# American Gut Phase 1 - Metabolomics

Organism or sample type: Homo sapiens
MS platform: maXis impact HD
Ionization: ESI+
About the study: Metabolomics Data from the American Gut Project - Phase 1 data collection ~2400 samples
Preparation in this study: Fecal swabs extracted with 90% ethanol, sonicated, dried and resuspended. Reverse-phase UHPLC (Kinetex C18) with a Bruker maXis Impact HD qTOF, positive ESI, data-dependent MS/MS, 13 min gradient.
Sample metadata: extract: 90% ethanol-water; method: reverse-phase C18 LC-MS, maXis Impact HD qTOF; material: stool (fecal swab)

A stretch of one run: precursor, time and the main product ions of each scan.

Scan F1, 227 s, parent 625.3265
622.0289 [100]
193.0495 [25]
623.0327 [24]
540.0055 [7]
607.2941 [6]
149.0239 [4]
245.9362 [4]
558.0196 [4]
625.3315 [4]
393.9702 [3]
331.9541 [3]
287.9478 [3]
289.9438 [3]
194.0525 [3]
290.9261 [3]
477.9895 [3]
269.9360 [3]
267.9416 [3]
247.9337 [2]
475.9935 [2]
177.1104 [2]
274.9316 [2]
237.0762 [2]
133.0858 [2]
89.0596 [2]

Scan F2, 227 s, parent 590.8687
133.0849 [100]
177.1113 [63]
89.0592 [60]
221.1371 [43]
468.2444 [21]
589.3182 [21]
87.0473 [17]
353.2078 [11]
199.1234 [11]
243.1482 [10]
124.0804 [10]
589.2411 [10]
590.8690 [10]
210.1141 [9]
188.1053 [9]
166.0899 [9]
254.1479 [8]
345.1769 [8]
175.0950 [8]
179.1381 [7]
331.1917 [7]
155.1039 [7]
198.0580 [7]
274.1833 [7]
470.7362 [7]
576.3127 [6]
161.0625 [6]
242.1413 [6]

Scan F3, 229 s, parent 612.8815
133.0858 [100]
89.0590 [83]
177.1128 [56]
611.3321 [41]
612.8793 [32]
199.1301 [28]
102.0676 [25]
221.1362 [24]
155.0972 [19]
134.0914 [18]
610.3723 [14]
593.3361 [14]
609.3925 [13]
468.2458 [13]
592.3488 [13]
80.0546 [12]
243.1510 [12]
210.1213 [11]
604.8687 [11]
232.1320 [11]
90.0646 [10]
188.1011 [10]
469.2494 [10]
524.7328 [9]
604.3645 [9]
126.0306 [9]
256.8480 [9]
570.7427 [9]

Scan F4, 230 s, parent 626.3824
623.0308 [100]
133.0853 [34]
624.0326 [22]
89.0585 [20]
193.0504 [17]
177.1118 [13]
541.0138 [10]
624.3312 [9]
245.9355 [8]
155.0996 [7]
559.0186 [7]
199.1266 [6]
221.1352 [6]
623.8680 [6]
607.2870 [4]
87.0440 [4]
247.9388 [4]
622.0374 [4]
394.9739 [4]
149.0242 [4]
246.9270 [4]
248.9169 [3]
478.9877 [3]
164.1046 [3]
393.9738 [3]
608.3061 [3]
289.9436 [3]
204.9763 [3]

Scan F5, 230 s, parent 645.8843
645.8887 [100]
89.0591 [60]
177.1131 [52]
133.0873 [35]
637.3709 [32]
643.9075 [28]
643.4159 [27]
634.8929 [22]
193.0495 [21]
232.1325 [21]
221.1342 [21]
626.3912 [15]
626.3049 [13]
635.3987 [13]
166.0922 [11]
210.1178 [11]
243.1514 [10]
643.3094 [10]
320.1819 [9]
637.8723 [9]
300.1682 [9]
175.0974 [9]
455.2126 [9]
115.0745 [8]
638.3898 [8]
503.2318 [8]
642.3003 [8]
144.0788 [7]

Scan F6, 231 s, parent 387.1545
345.1096 [100]
387.1574 [79]
251.0811 [55]
199.1222 [40]
287.1044 [33]
243.1112 [29]
182.0965 [16]
225.1010 [15]
346.1080 [14]
223.0832 [8]
252.0882 [7]
269.0935 [7]
327.1011 [7]
244.1183 [7]
371.2221 [6]
195.0908 [5]
301.1169 [5]
288.1051 [4]
180.0988 [4]
311.1442 [4]
163.1511 [3]
200.1327 [3]
167.0740 [3]
89.0594 [3]
199.0945 [3]
209.1107 [3]
159.1635 [3]
224.0878 [3]

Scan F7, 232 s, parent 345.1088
345.1053 [100]
287.0995 [50]
243.1129 [25]
199.1247 [19]
251.0801 [16]
327.2199 [14]
343.1938 [12]
225.1122 [12]
197.1034 [12]
215.0690 [12]
255.1093 [11]
200.1228 [11]
204.0388 [10]
327.0944 [10]
325.0730 [10]
326.0691 [9]
144.9840 [9]
148.9417 [8]
205.0417 [8]
194.9350 [7]
288.0954 [7]
296.0496 [7]
299.0633 [7]
306.1461 [7]
177.9453 [7]
274.0717 [7]
171.0302 [7]
208.8951 [7]

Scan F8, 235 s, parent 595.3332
595.3323 [100]
593.3354 [32]
345.1817 [28]
468.2466 [14]
470.2675 [12]
343.1642 [6]
592.3146 [5]
133.0837 [5]
272.1478 [4]
344.1742 [4]
210.1167 [4]
271.1448 [4]
593.2828 [4]
346.1795 [4]
469.2455 [3]
181.1077 [3]
325.1903 [3]
175.0815 [3]
138.0716 [3]
373.1845 [3]
363.1529 [2]
140.9949 [2]
179.0268 [2]
226.1429 [2]
180.1039 [2]
413.0540 [2]
117.0826 [2]
277.0939 [2]

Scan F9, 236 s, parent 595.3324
595.3312 [100]
593.3337 [79]
345.1765 [39]
470.2662 [29]
468.2469 [23]
285.1549 [12]
343.1600 [8]
344.1685 [8]
126.0925 [7]
592.3640 [7]
89.0607 [6]
346.1769 [6]
469.2406 [5]
286.1658 [5]
372.2476 [5]
574.8781 [4]
152.0219 [4]
166.0875 [4]
493.1794 [4]
138.0936 [4]
472.2776 [4]
593.2619 [4]
199.1260 [4]
119.0477 [4]
471.2687 [3]
559.2661 [3]
271.1288 [3]
144.1535 [3]

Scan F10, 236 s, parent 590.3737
590.3765 [100]
115.0746 [94]
345.1787 [74]
343.1679 [74]
344.1714 [54]
468.2480 [48]
133.0849 [43]
469.2468 [32]
573.3279 [29]
470.2592 [26]
285.1579 [20]
272.1523 [18]
121.0331 [17]
346.1927 [16]
247.1591 [15]
166.0839 [15]
207.0871 [15]
429.1541 [13]
467.2460 [12]
509.2929 [12]
107.0884 [12]
288.1006 [11]
267.1408 [11]
408.2563 [11]
466.6664 [11]
513.9876 [11]
221.1393 [10]
503.8392 [10]

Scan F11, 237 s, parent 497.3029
89.0592 [100]
133.0853 [94]
155.1003 [55]
166.0901 [36]
188.1069 [34]
144.0768 [30]
124.0847 [28]
239.1494 [22]
210.1168 [20]
232.1249 [20]
199.1257 [18]
414.3426 [18]
415.3343 [17]
266.1637 [16]
102.0668 [14]
117.0893 [12]
177.1129 [12]
195.1370 [12]
221.1417 [12]
146.0995 [11]
461.2881 [11]
484.3507 [11]
220.1266 [11]
80.0511 [10]
265.2809 [10]
257.8104 [10]
253.1198 [10]
256.1556 [10]

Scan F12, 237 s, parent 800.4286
800.4313 [100]
193.0507 [79]
149.0226 [28]
237.0761 [23]
194.0558 [13]
783.4053 [13]
89.0581 [13]
177.1117 [12]
133.0835 [9]
281.1020 [9]
481.2726 [6]
503.3060 [6]
761.3588 [6]
497.2196 [5]
195.0549 [5]
507.9936 [5]
774.4968 [5]
784.4009 [5]
785.4112 [5]
329.1258 [5]
181.1089 [5]
739.2037 [5]
791.8618 [5]
303.1432 [4]
749.1021 [4]
783.9410 [4]
263.1396 [4]
463.9330 [4]

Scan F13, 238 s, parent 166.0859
166.0876 [100]
151.0638 [18]
123.0654 [17]
147.0370 [6]
89.0587 [5]
136.0373 [4]
152.9632 [4]
150.0537 [4]
111.0624 [4]
125.9865 [3]
84.9589 [3]

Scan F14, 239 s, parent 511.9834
89.0588 [100]
133.0848 [94]
177.1140 [78]
221.1382 [49]
144.0770 [48]
188.1026 [34]
155.1004 [26]
232.1299 [23]
166.0898 [22]
199.1291 [18]
124.0774 [16]
146.0946 [15]
254.1384 [14]
243.1553 [13]
87.0451 [11]
108.0498 [11]
443.2906 [11]
215.1244 [11]
147.0684 [11]
240.1280 [11]
445.0885 [11]
473.1722 [11]
481.2584 [11]
463.9897 [10]
120.0779 [10]
111.0741 [10]
129.0492 [10]
99.0436 [9]

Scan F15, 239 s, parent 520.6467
89.0588 [100]
133.0850 [99]
177.1131 [47]
199.1253 [33]
221.1387 [27]
503.3040 [25]
146.0930 [22]
155.0987 [20]
80.0537 [18]
87.0424 [17]
168.1091 [15]
134.0909 [15]
124.0786 [14]
504.3110 [13]
232.1272 [12]
135.0972 [11]
102.0684 [11]
111.0717 [10]
289.1505 [9]
233.7940 [9]
265.1699 [9]
175.0797 [9]
320.1256 [9]
276.1462 [9]
277.1402 [9]
179.1137 [9]
309.1942 [8]
518.7672 [8]

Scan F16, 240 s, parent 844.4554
193.0502 [100]
844.4512 [58]
237.0693 [21]
177.1077 [15]
133.0863 [14]
194.0495 [13]
787.4234 [11]
735.3737 [9]
281.1009 [9]
530.1967 [8]
132.0836 [8]
130.0666 [8]
596.1869 [8]
831.8795 [7]
266.0989 [7]
305.0687 [7]
775.1600 [7]
282.1041 [7]
525.4420 [7]
694.2812 [7]
797.3646 [7]
357.1008 [7]
485.3398 [7]
305.1481 [6]
318.9625 [6]
326.0200 [6]
455.4656 [6]
413.1753 [6]

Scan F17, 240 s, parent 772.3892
772.3889 [100]
770.3979 [23]
268.1314 [19]
183.1007 [18]
468.2574 [15]
457.1807 [15]
89.0579 [14]
729.6685 [13]
769.4293 [13]
345.1796 [13]
477.2695 [12]
343.1809 [11]
363.2028 [11]
547.1865 [11]
134.0987 [10]
146.0997 [10]
269.1412 [10]
324.1142 [10]
517.5941 [10]
768.0798 [10]
221.1432 [10]
385.1563 [10]
190.9372 [9]
364.2428 [9]
369.1629 [9]
440.0017 [9]
570.9882 [9]
271.0956 [9]

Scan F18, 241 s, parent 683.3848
683.3845 [100]
681.3570 [11]
151.0980 [9]
303.1700 [9]
271.1058 [9]
523.9931 [8]
168.0851 [7]
273.1567 [7]
595.3423 [7]
167.0848 [7]
635.0209 [7]
663.3539 [6]
184.1153 [6]
317.1566 [6]
475.7336 [6]
489.9430 [6]
622.0309 [6]
680.6855 [6]
180.1049 [6]
430.1307 [6]
537.2746 [6]
680.8076 [6]
171.9872 [6]
196.0586 [6]
337.1266 [6]
642.0375 [6]
243.1277 [5]
286.1060 [5]

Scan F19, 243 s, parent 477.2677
477.2672 [100]
459.2809 [49]
177.1149 [32]
175.0972 [19]
221.1416 [16]
89.0597 [14]
437.2578 [11]
133.0841 [11]
115.0732 [10]
316.1880 [9]
467.2599 [9]
410.6899 [9]
193.0432 [8]
254.0430 [8]
460.2858 [8]
366.4347 [8]
228.1398 [8]
475.1650 [8]
211.0956 [7]
241.0369 [7]
278.0140 [6]
307.0916 [6]
197.1415 [6]
121.0301 [6]
290.1255 [6]
356.0944 [6]
438.0054 [6]
466.7152 [6]

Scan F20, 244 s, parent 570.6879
133.0882 [100]
89.0589 [37]
144.0773 [24]
210.1154 [17]
267.1786 [17]
254.1402 [16]
564.9763 [14]
564.6564 [14]
499.1747 [13]
166.0907 [12]
243.1556 [11]
271.1410 [11]
552.2758 [11]
544.4227 [10]
566.6603 [10]
102.0660 [10]
309.0872 [10]
265.1372 [9]
408.2355 [9]
509.2221 [9]
142.9398 [9]
419.2254 [9]
478.3123 [9]
145.1120 [9]
212.9319 [9]
221.1374 [9]
491.0489 [9]
563.3163 [9]

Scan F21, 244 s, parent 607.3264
607.3296 [100]
180.1021 [62]
315.1330 [26]
257.1291 [24]
317.1461 [22]
168.1020 [20]
301.1555 [18]
605.3093 [16]
604.3117 [12]
89.0585 [12]
485.2806 [12]
482.2196 [10]
220.1482 [9]
314.1225 [9]
569.4510 [9]
181.1085 [9]
174.0783 [8]
577.6455 [8]
303.1298 [8]
378.7286 [8]
483.2689 [8]
147.0610 [8]
197.1328 [8]
275.1707 [8]
604.3798 [8]
464.2486 [7]
598.7275 [7]
134.1022 [7]

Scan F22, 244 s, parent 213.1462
213.1459 [100]
156.0427 [11]
202.0958 [10]
197.1547 [8]
133.0837 [8]
125.9815 [6]
114.0927 [6]
149.9376 [5]

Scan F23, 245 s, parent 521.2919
521.2953 [100]
503.3088 [27]
177.1151 [11]
504.3121 [10]
133.0854 [5]
89.0607 [5]
309.1915 [4]
169.1351 [3]
516.0269 [3]
221.1342 [3]
341.7112 [3]
80.0528 [3]
134.0889 [3]
319.1594 [3]
165.0873 [3]
479.1794 [3]
457.5420 [3]
299.1065 [2]
330.0857 [2]
411.2211 [2]
519.2531 [2]
139.1083 [2]
515.7759 [2]
136.0756 [2]
334.1541 [2]
345.2440 [2]
404.1995 [2]
113.0956 [2]

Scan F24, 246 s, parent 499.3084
129.0895 [100]
499.3066 [23]
496.2357 [20]
133.0833 [20]
345.1443 [18]
497.2448 [14]
177.1237 [13]
161.8969 [12]
124.0791 [12]
380.3345 [12]
193.0508 [12]
283.2035 [12]
328.1509 [11]
383.1784 [11]
437.2993 [11]
349.6556 [11]
383.2035 [11]
257.1250 [11]
467.7238 [10]
217.1188 [10]
187.1101 [10]
307.2426 [10]
89.0572 [9]
208.9877 [9]
323.9173 [9]
137.0828 [9]
280.1189 [9]
433.7092 [9]

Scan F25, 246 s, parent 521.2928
521.2916 [100]
503.3053 [32]
89.0609 [6]
133.0862 [5]
518.3381 [5]
504.3143 [4]
397.1001 [4]
459.2174 [4]
177.1137 [4]
329.1660 [4]
423.2035 [4]
519.2673 [4]
168.1079 [3]
435.7285 [3]
275.1690 [3]
251.0821 [3]
475.1433 [3]
503.1981 [3]
133.0675 [3]
90.0604 [3]
386.2821 [3]
337.0815 [2]
426.2422 [2]
341.1883 [2]
411.9401 [2]
415.2783 [2]
439.1700 [2]
502.1339 [2]

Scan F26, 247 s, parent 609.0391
133.0866 [100]
180.1039 [66]
177.1109 [66]
89.0608 [65]
303.1694 [53]
87.0452 [20]
178.1156 [19]
591.3503 [17]
265.1585 [17]
303.1343 [17]
304.1796 [16]
199.1232 [16]
243.1550 [16]
138.0896 [15]
146.0925 [15]
257.1334 [15]
341.1439 [15]
210.1149 [14]
117.0894 [13]
301.1194 [13]
188.1041 [12]
166.0900 [12]
573.7906 [11]
606.3038 [11]
562.1917 [11]
496.1328 [11]
577.3349 [11]
234.1340 [10]

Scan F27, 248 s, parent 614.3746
611.3664 [100]
133.0873 [94]
180.1008 [48]
124.0777 [36]
144.0750 [36]
89.0590 [34]
221.1559 [32]
177.1103 [30]
188.1098 [29]
310.0761 [29]
490.2016 [26]
294.1734 [25]
527.1942 [24]
153.0525 [23]
565.8033 [23]
165.0540 [22]
556.0368 [22]
257.0648 [22]
326.7994 [22]
485.2395 [22]
526.6737 [22]
107.0865 [21]
281.0529 [21]
290.1010 [21]
294.1492 [21]
612.3453 [21]
257.9772 [20]
303.1396 [20]

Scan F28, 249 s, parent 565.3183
565.3210 [100]
89.0615 [7]
547.3372 [6]
562.3409 [3]
563.3755 [3]
133.0858 [3]
548.3430 [3]
113.0591 [2]
393.2071 [2]
507.1544 [2]
562.2861 [2]
175.0972 [2]
560.3417 [2]
487.0327 [2]
545.3350 [2]
151.0988 [2]
303.2057 [2]
372.7832 [2]
463.2453 [2]
544.2648 [2]
137.0964 [2]
545.1996 [2]
124.0743 [2]
118.0873 [2]
144.0746 [2]
258.1893 [2]
355.2740 [2]
418.6609 [2]

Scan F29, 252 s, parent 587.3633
129.0917 [100]
177.1173 [18]
585.3151 [18]
130.0939 [16]
333.0562 [15]
190.1177 [15]
585.2823 [14]
570.3921 [11]
204.1239 [11]
333.1835 [11]
437.2476 [10]
169.1065 [10]
437.2234 [10]
80.0520 [10]
357.2336 [10]
146.0631 [9]
407.2305 [9]
429.1339 [9]
417.2295 [9]
570.3532 [9]
164.1317 [9]
178.1129 [9]
223.1891 [9]
285.0330 [9]
311.9492 [9]
496.1460 [9]
148.1175 [8]
116.0693 [8]

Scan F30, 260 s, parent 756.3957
756.3949 [100]
754.3786 [10]
513.2817 [10]
738.3821 [9]
470.2175 [9]
710.3743 [8]
178.0896 [7]
345.1778 [7]
712.4050 [7]
353.2238 [6]
479.2562 [6]
466.2307 [6]
86.0956 [5]
195.1155 [5]
253.1310 [5]
344.1824 [5]
681.1646 [5]
218.0649 [5]
423.2471 [5]
136.0103 [5]
151.1033 [5]
380.9389 [5]
462.2199 [5]
496.2808 [5]
507.2467 [5]
316.2024 [4]
150.0656 [4]
157.0786 [4]
